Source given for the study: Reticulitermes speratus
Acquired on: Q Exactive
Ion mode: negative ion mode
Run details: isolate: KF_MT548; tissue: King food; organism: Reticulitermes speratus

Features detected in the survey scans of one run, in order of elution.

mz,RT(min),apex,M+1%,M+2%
237.9311,40.17,1.0e4,-,-
554.7971,40.17,1.0e4,-,-
275.9075,40.17,1.0e4,-,-
438.8171,40.17,9.5e3,-,-
273.8943,40.17,9.3e3,-,-
239.0605,40.17,7.9e3,-,-
423.1643,40.21,9.0e3,-,-
485.8767,40.32,8.1e3,-,-
352.8555,40.34,4.3e4,-,-
539.8270,40.38,2.9e4,-,-
754.7339,40.38,1.5e4,-,-
904.6829,40.38,1.2e4,-,-
569.8529,40.38,1.0e4,-,-
742.7085,40.38,1.0e4,-,-
710.7575,40.38,1.0e4,-,-
560.8037,40.38,9.4e3,-,-
550.7688,40.38,8.5e3,-,-
770.7070,40.38,8.4e3,-,-
446.9049,40.38,8.1e3,-,-
836.6965,40.41,1.5e4,-,-
654.7969,40.41,1.5e4,-,-
702.7188,40.41,1.1e4,-,-
352.8556,40.50,5.2e4,-,-
584.7499,40.50,4.8e4,-,-
537.7956,40.50,3.6e4,-,-
607.7788,40.50,3.2e4,-,-
533.7785,40.50,3.0e4,-,-
568.7761,40.50,2.8e4,-,-
652.7384,40.50,2.8e4,-,-
582.7505,40.50,2.6e4,-,-
529.8061,40.50,2.5e4,-,-
586.7461,40.50,2.4e4,-,-
504.7820,40.50,2.3e4,-,-
566.7763,40.50,1.9e4,-,-
650.7386,40.50,1.8e4,-,-
467.7883,40.50,1.8e4,-,-
668.7119,40.50,1.6e4,-,-
636.7638,40.50,1.3e4,-,-
558.8391,40.50,1.2e4,-,-
316.8957,40.50,8.5e3,-,-
